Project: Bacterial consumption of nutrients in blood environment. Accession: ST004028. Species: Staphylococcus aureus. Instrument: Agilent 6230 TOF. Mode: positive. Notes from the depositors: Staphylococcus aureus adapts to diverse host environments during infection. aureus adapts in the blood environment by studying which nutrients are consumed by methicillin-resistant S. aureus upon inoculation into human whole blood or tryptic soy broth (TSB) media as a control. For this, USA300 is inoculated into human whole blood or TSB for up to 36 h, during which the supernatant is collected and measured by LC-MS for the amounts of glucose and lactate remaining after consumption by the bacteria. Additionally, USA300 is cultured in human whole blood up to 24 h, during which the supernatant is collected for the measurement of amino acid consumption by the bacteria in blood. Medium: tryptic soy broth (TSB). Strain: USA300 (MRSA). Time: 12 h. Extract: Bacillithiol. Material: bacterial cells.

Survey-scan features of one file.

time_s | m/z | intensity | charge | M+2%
921 | 583.885 | 1.0e4 | 2 | -
921 | 280.261 | 7.3e3 | - | -
921 | 243.121 | 6.6e3 | - | -
922 | 270.152 | 6.1e3 | - | -
923 | 389.263 | 9.8e3 | 3 | -
923 | 257.073 | 5.9e3 | - | -
924 | 144.121 | 6.9e3 | - | -
924 | 176.143 | 5.8e3 | - | -
925 | 583.384 | 1.3e4 | - | -
927 | 715.306 | 1.2e4 | - | -
930 | 300.168 | 6.2e3 | - | -
931 | 153.078 | 6.5e3 | - | -
932 | 184.090 | 9.2e3 | - | -
934 | 186.153 | 2.5e4 | - | -
936 | 112.058 | 5.9e3 | - | -
938 | 186.655 | 6.6e3 | - | -
938 | 236.763 | 6.4e3 | - | -
938 | 443.167 | 6.4e3 | - | -
939 | 191.053 | 6.9e3 | - | -
939 | 761.270 | 5.5e3 | - | -
940 | 160.178 | 3.4e4 | - | -
940 | 131.057 | 1.2e4 | - | -
940 | 305.124 | 8.4e3 | - | -
940 | 185.071 | 8.1e3 | - | -
940 | 131.572 | 7.6e3 | - | -
940 | 225.059 | 6.0e3 | - | -
940 | 264.103 | 5.9e3 | - | -
941 | 260.092 | 6.9e3 | - | -
941 | 100.018 | 5.8e3 | - | -
942 | 139.564 | 4.0e4 | - | -
942 | 199.999 | 9.7e3 | - | -
942 | 143.028 | 6.3e3 | - | -
943 | 258.045 | 8.7e3 | - | -
944 | 120.068 | 7.5e3 | - | -
944 | 91.071 | 7.5e3 | - | -
944 | 217.017 | 5.7e3 | - | -
945 | 242.086 | 2.0e4 | - | -
945 | 279.066 | 7.3e3 | - | -
945 | 279.099 | 6.3e3 | - | -
946 | 233.075 | 5.9e3 | - | -
947 | 177.085 | 1.3e4 | - | -
947 | 184.054 | 6.0e3 | - | -
949 | 195.068 | 5.9e3 | - | -
950 | 271.050 | 7.6e3 | - | -
952 | 217.012 | 5.7e3 | - | -
954 | 285.089 | 8.9e3 | - | -
955 | 359.062 | 5.8e3 | - | -
956 | 209.082 | 8.3e3 | - | -
957 | 279.067 | 7.6e3 | - | -
958 | 243.056 | 1.3e4 | - | -
959 | 227.126 | 6.7e3 | - | -
961 | 184.056 | 7.6e3 | - | -
962 | 309.032 | 6.2e3 | - | -
963 | 83.051 | 1.6e4 | - | -
963 | 177.085 | 1.1e4 | - | -
964 | 91.073 | 8.9e3 | - | -
968 | 271.073 | 6.4e3 | - | -
968 | 377.172 | 5.6e3 | - | -
970 | 120.068 | 7.3e3 | - | -
972 | 76.047 | 8.2e3 | - | -
975 | 242.092 | 1.5e4 | - | -
976 | 398.235 | 6.1e3 | - | -
980 | 271.049 | 6.6e3 | - | -
982 | 217.017 | 5.7e3 | - | -
983 | 209.083 | 7.8e3 | - | -
984 | 360.167 | 6.2e3 | - | -
985 | 112.059 | 6.5e3 | - | -
987 | 184.088 | 9.2e3 | - | -
989 | 144.120 | 8.2e3 | - | -
991 | 271.091 | 5.6e3 | - | -
992 | 500.694 | 6.5e3 | - | -
995 | 178.145 | 5.8e3 | - | -
996 | 209.081 | 7.4e3 | - | -
999 | 360.171 | 5.7e3 | - | -
1000 | 279.073 | 9.2e3 | - | -
1001 | 242.089 | 1.7e4 | - | -
1002 | 227.125 | 6.7e3 | - | -
1004 | 177.089 | 1.1e4 | - | -
1005 | 285.090 | 8.0e3 | - | -
1005 | 271.049 | 6.0e3 | - | -
1013 | 399.251 | 5.9e3 | - | -
1015 | 360.166 | 6.3e3 | - | -
1015 | 209.079 | 6.1e3 | - | -
1015 | 255.117 | 6.0e3 | - | -
1015 | 170.090 | 5.6e3 | - | -
1016 | 217.020 | 6.5e3 | - | -
1022 | 260.091 | 6.1e3 | - | -
1023 | 113.068 | 6.9e3 | - | -
1023 | 227.127 | 6.8e3 | - | -
1023 | 217.013 | 5.6e3 | - | -
1024 | 305.126 | 6.2e3 | - | -
1024 | 381.210 | 5.6e3 | - | -
1028 | 184.093 | 1.2e4 | - | -
1029 | 224.095 | 6.0e3 | - | -
1030 | 84.040 | 5.8e3 | - | -
1035 | 120.068 | 6.9e3 | - | -
1036 | 271.049 | 5.5e3 | - | -
1038 | 245.056 | 6.4e3 | - | -
1044 | 217.018 | 6.2e3 | - | -
1045 | 399.251 | 5.8e3 | - | -
1045 | 112.060 | 5.5e3 | - | -
1049 | 204.013 | 5.7e3 | - | -
1055 | 279.072 | 8.6e3 | - | -
1055 | 224.096 | 5.8e3 | - | -
1058 | 245.055 | 7.5e3 | - | -
1060 | 195.117 | 6.6e3 | - | -
1063 | 183.095 | 2.0e4 | - | -
1066 | 279.074 | 8.3e3 | - | -
1066 | 360.167 | 5.8e3 | - | -
1067 | 217.013 | 6.3e3 | - | -
1069 | 217.018 | 5.8e3 | - | -
1070 | 231.004 | 5.5e3 | - | -
1075 | 285.089 | 7.1e3 | - | -
1075 | 245.057 | 6.7e3 | - | -
1076 | 520.350 | 5.5e3 | - | -
1083 | 209.082 | 8.3e3 | - | -
1086 | 399.247 | 5.8e3 | - | -
1087 | 279.072 | 8.6e3 | - | -
1088 | 195.115 | 5.6e3 | - | -
1091 | 170.090 | 5.7e3 | - | -
1093 | 131.572 | 7.2e3 | - | -
1094 | 153.078 | 6.9e3 | - | -
1094 | 500.695 | 6.8e3 | - | -
1096 | 243.113 | 8.9e3 | - | -
1099 | 183.092 | 1.7e4 | - | -
1100 | 399.253 | 5.9e3 | - | -
1101 | 189.972 | 6.0e3 | - | -
1105 | 245.054 | 7.1e3 | - | -
1106 | 279.066 | 7.6e3 | - | -
1112 | 258.045 | 1.0e4 | - | -
1112 | 399.250 | 5.6e3 | - | -
1113 | 217.017 | 6.2e3 | - | -
1117 | 177.092 | 9.2e3 | - | -
1117 | 279.067 | 8.7e3 | - | -
1118 | 83.051 | 1.5e4 | - | -
1120 | 242.091 | 1.5e4 | - | -
1120 | 184.093 | 1.2e4 | - | -
1120 | 177.089 | 9.2e3 | - | -
1120 | 195.120 | 6.6e3 | - | -
1124 | 360.167 | 6.4e3 | - | -
1124 | 182.993 | 5.6e3 | - | -
1125 | 191.053 | 5.6e3 | - | -
1126 | 285.091 | 7.8e3 | - | -
1126 | 217.020 | 6.1e3 | - | -
1127 | 83.048 | 1.4e4 | - | -
1127 | 177.090 | 9.3e3 | - | -
1127 | 150.126 | 7.1e3 | - | -
1130 | 279.073 | 8.6e3 | - | -
1131 | 224.105 | 5.8e3 | - | -
1132 | 91.071 | 8.5e3 | - | -
1132 | 195.114 | 6.1e3 | - | -
1133 | 377.171 | 5.6e3 | - | -
1137 | 209.085 | 6.4e3 | - | -
1137 | 126.063 | 5.7e3 | - | -
1139 | 204.017 | 5.6e3 | - | -
1141 | 209.081 | 7.1e3 | - | -
1146 | 305.128 | 7.2e3 | - | -
1147 | 184.093 | 1.1e4 | - | -
1148 | 183.094 | 2.0e4 | - | -
1149 | 178.150 | 5.5e3 | - | -
1151 | 217.014 | 5.9e3 | - | -
1154 | 200.002 | 1.1e4 | - | -
1156 | 150.125 | 7.3e3 | - | -
1158 | 177.091 | 9.6e3 | - | -
1161 | 178.144 | 5.7e3 | - | -
1164 | 242.092 | 1.5e4 | - | -
1164 | 360.169 | 6.4e3 | - | -
1165 | 245.055 | 6.8e3 | - | -
1165 | 217.018 | 6.5e3 | - | -
1171 | 305.128 | 7.0e3 | - | -
1171 | 209.081 | 6.5e3 | - | -
1174 | 279.066 | 7.5e3 | - | -
1177 | 178.147 | 5.7e3 | - | -
1178 | 120.067 | 6.6e3 | - | -
1178 | 231.003 | 5.6e3 | - | -
1179 | 183.095 | 1.9e4 | - | -
1182 | 221.119 | 7.1e3 | - | -
1185 | 245.056 | 6.7e3 | - | -
1189 | 279.073 | 8.5e3 | - | -
1190 | 279.067 | 7.1e3 | - | -
1190 | 285.090 | 6.9e3 | - | -
1196 | 195.121 | 6.5e3 | - | -
1198 | 245.057 | 7.1e3 | - | -
1202 | 150.126 | 6.4e3 | - | -
1205 | 242.090 | 1.4e4 | - | -
1207 | 360.169 | 6.0e3 | - | -
1208 | 184.094 | 1.2e4 | - | -
1208 | 217.013 | 6.3e3 | - | -
1209 | 279.076 | 7.5e3 | - | -
1210 | 195.118 | 6.0e3 | - | -
1211 | 285.093 | 7.4e3 | - | -
1211 | 221.120 | 7.1e3 | - | -
1213 | 177.092 | 9.6e3 | - | -
1215 | 195.114 | 6.1e3 | - | -
1215 | 178.143 | 6.0e3 | - | -
1216 | 360.165 | 6.3e3 | - | -
1217 | 217.018 | 5.8e3 | - | -
1223 | 242.094 | 1.4e4 | - | -
1223 | 178.138 | 6.4e3 | - | -
1225 | 221.118 | 6.1e3 | - | -
